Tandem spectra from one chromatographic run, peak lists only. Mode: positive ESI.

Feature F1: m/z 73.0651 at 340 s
|| m/z || Abund ||
|| 53.413 || 7 ||
|| 55.055 || 39 ||
|| 67.005 || 7 ||
|| 73.065 || 100 ||

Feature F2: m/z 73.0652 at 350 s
|| m/z || Abund ||
|| 55.055 || 18 ||
|| 63.976 || 10 ||
|| 65.631 || 13 ||
|| 73.065 || 100 ||

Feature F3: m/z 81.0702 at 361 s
|| m/z || Abund ||
|| 52.057 || 6 ||
|| 68.080 || 5 ||
|| 79.055 || 89 ||
|| 81.070 || 100 ||

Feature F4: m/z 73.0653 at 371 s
|| m/z || Abund ||
|| 50.639 || 7 ||
|| 53.526 || 6 ||
|| 55.055 || 20 ||
|| 56.050 || 11 ||
|| 57.071 || 9 ||
|| 62.606 || 7 ||
|| 73.065 || 100 ||

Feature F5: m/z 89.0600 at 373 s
|| m/z || Abund ||
|| 61.029 || 21 ||
|| 72.045 || 100 ||
|| 72.081 || 21 ||
|| 72.919 || 5 ||
|| 89.060 || 10 ||

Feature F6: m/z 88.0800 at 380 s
|| m/z || Abund ||
|| 56.965 || 5 ||
|| 60.081 || 3 ||
|| 70.066 || 24 ||
|| 72.045 || 17 ||
|| 88.076 || 100 ||

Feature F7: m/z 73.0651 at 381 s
|| m/z || Abund ||
|| 57.071 || 18 ||
|| 60.265 || 17 ||
|| 63.957 || 18 ||
|| 73.065 || 100 ||

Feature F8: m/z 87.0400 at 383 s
|| m/z || Abund ||
|| 52.866 || 11 ||
|| 56.966 || 30 ||
|| 60.239 || 13 ||
|| 70.066 || 100 ||

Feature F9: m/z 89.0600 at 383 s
|| m/z || Abund ||
|| 61.029 || 33 ||
|| 70.942 || 4 ||
|| 72.045 || 100 ||
|| 72.081 || 12 ||
|| 89.060 || 12 ||

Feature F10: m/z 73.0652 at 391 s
|| m/z || Abund ||
|| 55.055 || 22 ||
|| 70.569 || 11 ||
|| 73.065 || 100 ||

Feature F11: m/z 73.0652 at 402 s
|| m/z || Abund ||
|| 50.094 || 7 ||
|| 51.587 || 6 ||
|| 53.418 || 8 ||
|| 55.055 || 15 ||
|| 55.353 || 8 ||
|| 68.468 || 8 ||
|| 69.635 || 8 ||
|| 73.065 || 100 ||

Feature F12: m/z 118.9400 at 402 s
|| m/z || Abund ||
|| 56.943 || 2 ||
|| 72.938 || 12 ||
|| 77.023 || 2 ||
|| 78.997 || 4 ||
|| 90.948 || 8 ||
|| 91.055 || 100 ||
|| 100.112 || 2 ||
|| 102.013 || 3 ||

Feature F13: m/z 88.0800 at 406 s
|| m/z || Abund ||
|| 70.066 || 24 ||
|| 72.045 || 25 ||
|| 83.046 || 5 ||
|| 88.076 || 100 ||

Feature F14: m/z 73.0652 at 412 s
|| m/z || Abund ||
|| 55.055 || 39 ||
|| 56.050 || 12 ||
|| 58.421 || 6 ||
|| 66.867 || 7 ||
|| 73.065 || 100 ||

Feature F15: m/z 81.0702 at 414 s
|| m/z || Abund ||
|| 68.088 || 6 ||
|| 79.054 || 65 ||
|| 81.070 || 100 ||

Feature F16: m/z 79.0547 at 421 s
|| m/z || Abund ||
|| 59.496 || 11 ||
|| 59.564 || 12 ||
|| 63.692 || 11 ||
|| 63.904 || 10 ||
|| 63.998 || 100 ||

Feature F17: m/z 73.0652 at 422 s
|| m/z || Abund ||
|| 53.411 || 8 ||
|| 55.055 || 11 ||
|| 61.698 || 9 ||
|| 73.065 || 100 ||

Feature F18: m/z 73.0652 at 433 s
|| m/z || Abund ||
|| 50.972 || 9 ||
|| 55.493 || 10 ||
|| 57.254 || 9 ||
|| 58.880 || 9 ||
|| 73.065 || 100 ||

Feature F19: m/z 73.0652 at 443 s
|| m/z || Abund ||
|| 50.326 || 11 ||
|| 50.640 || 12 ||
|| 51.252 || 14 ||
|| 51.500 || 11 ||
|| 52.316 || 13 ||
|| 55.055 || 12 ||
|| 55.455 || 13 ||
|| 60.264 || 16 ||
|| 60.741 || 13 ||
|| 63.060 || 12 ||
|| 73.065 || 100 ||

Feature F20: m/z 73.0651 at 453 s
|| m/z || Abund ||
|| 52.576 || 13 ||
|| 52.994 || 13 ||
|| 55.055 || 14 ||
|| 56.457 || 12 ||
|| 73.065 || 100 ||

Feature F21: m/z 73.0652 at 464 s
|| m/z || Abund ||
|| 52.311 || 12 ||
|| 56.050 || 19 ||
|| 60.229 || 11 ||
|| 61.449 || 11 ||
|| 61.453 || 10 ||
|| 73.065 || 100 ||

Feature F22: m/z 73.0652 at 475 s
|| m/z || Abund ||
|| 55.055 || 12 ||
|| 60.899 || 9 ||
|| 71.208 || 11 ||
|| 73.065 || 100 ||

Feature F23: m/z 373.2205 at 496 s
|| m/z || Abund ||
|| 52.076 || 42 ||
|| 59.050 || 63 ||
|| 71.050 || 58 ||
|| 81.070 || 66 ||
|| 83.086 || 100 ||
|| 97.101 || 52 ||
|| 107.086 || 60 ||
|| 109.101 || 60 ||
|| 111.044 || 97 ||
|| 111.080 || 72 ||
|| 125.096 || 96 ||
|| 187.097 || 98 ||
|| 194.005 || 53 ||

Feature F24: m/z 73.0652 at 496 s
|| m/z || Abund ||
|| 55.362 || 10 ||
|| 55.508 || 9 ||
|| 56.050 || 13 ||
|| 60.180 || 9 ||
|| 62.549 || 10 ||
|| 70.183 || 9 ||
|| 73.065 || 100 ||

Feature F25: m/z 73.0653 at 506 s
|| m/z || Abund ||
|| 50.638 || 7 ||
|| 51.606 || 5 ||
|| 51.876 || 8 ||
|| 54.021 || 6 ||
|| 54.995 || 7 ||
|| 55.055 || 13 ||
|| 55.252 || 6 ||
|| 56.050 || 12 ||
|| 62.239 || 7 ||
|| 67.515 || 7 ||
|| 73.065 || 100 ||

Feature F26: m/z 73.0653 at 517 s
|| m/z || Abund ||
|| 51.492 || 29 ||
|| 53.806 || 34 ||
|| 57.444 || 34 ||
|| 58.649 || 32 ||
|| 73.065 || 100 ||

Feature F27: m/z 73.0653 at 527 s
|| m/z || Abund ||
|| 51.819 || 14 ||
|| 51.822 || 16 ||
|| 54.187 || 17 ||
|| 63.918 || 17 ||
|| 71.221 || 17 ||
|| 73.065 || 100 ||

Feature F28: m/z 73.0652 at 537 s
|| m/z || Abund ||
|| 56.050 || 13 ||
|| 58.104 || 10 ||
|| 60.737 || 9 ||
|| 73.065 || 100 ||
|| 73.069 || 14 ||

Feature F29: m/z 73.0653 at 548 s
|| m/z || Abund ||
|| 56.050 || 16 ||
|| 61.759 || 11 ||
|| 61.923 || 12 ||
|| 63.966 || 13 ||
|| 66.311 || 11 ||
|| 73.065 || 100 ||

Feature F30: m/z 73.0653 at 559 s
|| m/z || Abund ||
|| 51.821 || 10 ||
|| 53.919 || 14 ||
|| 55.541 || 11 ||
|| 60.265 || 11 ||
|| 73.065 || 100 ||

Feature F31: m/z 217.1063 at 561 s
|| m/z || Abund ||
|| 55.055 || 6 ||
|| 69.070 || 52 ||
|| 83.050 || 17 ||
|| 83.086 || 5 ||
|| 89.060 || 6 ||
|| 95.086 || 5 ||
|| 101.060 || 12 ||
|| 110.911 || 3 ||
|| 111.044 || 47 ||
|| 111.117 || 33 ||
|| 123.079 || 4 ||
|| 129.055 || 5 ||
|| 135.926 || 4 ||
|| 155.070 || 100 ||
|| 157.966 || 5 ||
|| 173.080 || 95 ||
|| 199.097 || 5 ||
|| 217.105 || 97 ||

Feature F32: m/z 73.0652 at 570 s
|| m/z || Abund ||
|| 50.639 || 11 ||
|| 52.890 || 10 ||
|| 56.050 || 15 ||
|| 59.452 || 11 ||
|| 63.706 || 10 ||
|| 66.273 || 12 ||
|| 67.538 || 11 ||
|| 73.065 || 100 ||

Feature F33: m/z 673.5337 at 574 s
|| m/z || Abund ||
|| 66.063 || 4 ||
|| 69.034 || 4 ||
|| 75.027 || 100 ||
|| 93.037 || 29 ||
|| 93.070 || 5 ||
|| 117.073 || 37 ||
|| 286.221 || 9 ||
|| 304.229 || 19 ||
|| 328.262 || 6 ||

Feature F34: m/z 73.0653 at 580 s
|| m/z || Abund ||
|| 51.491 || 9 ||
|| 62.541 || 10 ||
|| 73.065 || 100 ||

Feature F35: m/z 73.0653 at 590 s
|| m/z || Abund ||
|| 52.379 || 12 ||
|| 56.050 || 16 ||
|| 57.742 || 12 ||
|| 65.098 || 12 ||
|| 73.065 || 100 ||

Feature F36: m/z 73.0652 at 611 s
|| m/z || Abund ||
|| 55.055 || 24 ||
|| 56.050 || 30 ||
|| 60.263 || 24 ||
|| 66.380 || 17 ||
|| 73.065 || 100 ||

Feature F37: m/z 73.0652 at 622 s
|| m/z || Abund ||
|| 73.065 || 100 ||

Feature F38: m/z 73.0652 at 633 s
|| m/z || Abund ||
|| 56.050 || 13 ||
|| 60.902 || 14 ||
|| 73.065 || 100 ||

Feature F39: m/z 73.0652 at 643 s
|| m/z || Abund ||
|| 51.462 || 13 ||
|| 56.050 || 13 ||
|| 56.811 || 13 ||
|| 58.897 || 14 ||
|| 73.065 || 100 ||

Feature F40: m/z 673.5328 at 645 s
|| m/z || Abund ||
|| 75.027 || 100 ||
|| 93.037 || 28 ||
|| 117.073 || 37 ||
|| 286.219 || 12 ||
|| 304.229 || 23 ||
|| 328.265 || 9 ||
|| 360.238 || 2 ||

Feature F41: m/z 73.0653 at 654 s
|| m/z || Abund ||
|| 51.541 || 13 ||
|| 51.581 || 12 ||
|| 53.416 || 15 ||
|| 59.988 || 14 ||
|| 66.914 || 13 ||
|| 67.642 || 13 ||
|| 68.659 || 13 ||
|| 73.065 || 100 ||

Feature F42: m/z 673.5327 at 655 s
|| m/z || Abund ||
|| 75.027 || 100 ||
|| 76.026 || 3 ||
|| 93.037 || 31 ||
|| 117.073 || 39 ||
|| 267.121 || 8 ||
|| 286.219 || 13 ||
|| 304.229 || 23 ||
|| 323.186 || 6 ||
|| 328.266 || 12 ||
|| 360.237 || 3 ||

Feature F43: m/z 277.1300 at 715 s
|| m/z || Abund ||
|| 90.024 || 2 ||
|| 105.019 || 5 ||
|| 111.008 || 2 ||
|| 115.039 || 20 ||
|| 129.018 || 17 ||
|| 133.049 || 13 ||
|| 157.049 || 100 ||
|| 158.051 || 2 ||
|| 171.973 || 2 ||
|| 213.907 || 2 ||

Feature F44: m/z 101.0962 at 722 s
|| m/z || Abund ||
|| 58.066 || 38 ||
|| 59.061 || 100 ||
|| 74.097 || 26 ||

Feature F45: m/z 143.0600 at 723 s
|| m/z || Abund ||
|| 54.914 || 3 ||
|| 60.035 || 3 ||
|| 69.045 || 52 ||
|| 75.027 || 17 ||
|| 93.037 || 5 ||
|| 143.063 || 100 ||

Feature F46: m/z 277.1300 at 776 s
|| m/z || Abund ||
|| 115.039 || 10 ||
|| 129.018 || 14 ||
|| 157.049 || 100 ||
|| 271.321 || 6 ||

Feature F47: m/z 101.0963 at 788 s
|| m/z || Abund ||
|| 50.695 || 20 ||
|| 58.066 || 62 ||
|| 59.061 || 100 ||
|| 70.145 || 23 ||
|| 70.215 || 20 ||
|| 99.542 || 22 ||

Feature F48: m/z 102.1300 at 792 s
|| m/z || Abund ||
|| 51.031 || 5 ||
|| 58.066 || 14 ||
|| 59.073 || 6 ||
|| 60.067 || 5 ||
|| 74.097 || 6 ||
|| 102.128 || 100 ||

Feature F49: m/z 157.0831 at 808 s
|| m/z || Abund ||
|| 63.983 || 3 ||
|| 70.064 || 3 ||
|| 73.844 || 4 ||
|| 78.533 || 4 ||
|| 154.738 || 4 ||
|| 157.083 || 100 ||

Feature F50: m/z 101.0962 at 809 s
|| m/z || Abund ||
|| 58.066 || 35 ||
|| 59.061 || 100 ||
|| 74.097 || 10 ||

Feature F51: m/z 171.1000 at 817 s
|| m/z || Abund ||
|| 69.070 || 7 ||
|| 72.045 || 11 ||
|| 89.071 || 32 ||
|| 109.101 || 9 ||
|| 171.099 || 100 ||

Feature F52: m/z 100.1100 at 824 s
|| m/z || Abund ||
|| 55.055 || 23 ||
|| 59.061 || 100 ||
|| 83.086 || 56 ||
|| 100.112 || 46 ||

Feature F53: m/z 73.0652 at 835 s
|| m/z || Abund ||
|| 50.163 || 30 ||
|| 59.210 || 31 ||
|| 60.264 || 51 ||
|| 62.252 || 33 ||
|| 64.879 || 32 ||
|| 73.065 || 100 ||

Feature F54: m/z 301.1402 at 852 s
|| m/z || Abund ||
|| 50.911 || 4 ||
|| 52.920 || 4 ||
|| 70.973 || 4 ||
|| 75.026 || 5 ||
|| 83.977 || 5 ||
|| 176.000 || 7 ||
|| 190.017 || 5 ||
|| 194.011 || 9 ||
|| 198.941 || 5 ||
|| 208.924 || 10 ||
|| 226.934 || 10 ||
|| 235.923 || 6 ||
|| 236.919 || 100 ||
|| 237.921 || 12 ||
|| 242.053 || 5 ||
|| 254.929 || 55 ||
|| 255.929 || 7 ||
|| 301.141 || 12 ||

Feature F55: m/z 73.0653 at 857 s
|| m/z || Abund ||
|| 50.025 || 13 ||
|| 64.062 || 15 ||
|| 73.065 || 100 ||

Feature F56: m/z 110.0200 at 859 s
|| m/z || Abund ||
|| 69.070 || 2 ||
|| 72.938 || 21 ||
|| 77.999 || 10 ||
|| 87.004 || 100 ||
|| 88.005 || 20 ||
|| 90.948 || 8 ||
|| 96.009 || 13 ||
|| 97.010 || 9 ||

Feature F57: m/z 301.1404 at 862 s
|| m/z || Abund ||
|| 113.964 || 6 ||
|| 141.958 || 4 ||
|| 188.876 || 4 ||
|| 206.887 || 40 ||
|| 208.883 || 34 ||
|| 218.867 || 32 ||
|| 219.898 || 11 ||
|| 224.897 || 20 ||
|| 226.892 || 20 ||
|| 236.877 || 100 ||
|| 236.917 || 4 ||
|| 237.873 || 4 ||
|| 237.885 || 4 ||
|| 237.907 || 26 ||
|| 253.881 || 6 ||
|| 254.887 || 37 ||
|| 255.884 || 16 ||
|| 301.140 || 11 ||

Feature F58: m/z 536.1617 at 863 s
|| m/z || Abund ||
|| 73.047 || 12 ||
|| 76.105 || 5 ||
|| 89.096 || 6 ||
|| 90.027 || 5 ||
|| 93.077 || 5 ||
|| 128.984 || 7 ||
|| 149.044 || 45 ||
|| 167.056 || 10 ||
|| 264.896 || 6 ||
|| 281.051 || 40 ||
|| 291.704 || 7 ||
|| 299.060 || 100 ||
|| 318.789 || 11 ||
|| 344.976 || 26 ||
|| 350.872 || 8 ||
|| 359.027 || 8 ||

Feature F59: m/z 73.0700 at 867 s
|| m/z || Abund ||
|| 50.639 || 53 ||
|| 55.055 || 100 ||
|| 56.050 || 72 ||
|| 58.546 || 44 ||
|| 60.283 || 46 ||
|| 65.683 || 49 ||
|| 71.122 || 51 ||

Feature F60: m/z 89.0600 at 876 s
|| m/z || Abund ||
|| 61.029 || 6 ||
|| 72.045 || 100 ||
|| 72.081 || 25 ||
|| 77.061 || 5 ||
|| 89.060 || 21 ||

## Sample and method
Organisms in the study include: Bacteria, Fungi
Instrument: Q Exactive Plus
Study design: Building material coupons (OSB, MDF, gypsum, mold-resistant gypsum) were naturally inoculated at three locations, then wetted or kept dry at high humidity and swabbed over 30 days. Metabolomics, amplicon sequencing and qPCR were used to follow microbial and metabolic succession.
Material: building material coupon swab
Setting: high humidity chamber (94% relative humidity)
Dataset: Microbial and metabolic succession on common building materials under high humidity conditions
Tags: metabolomics, built environment
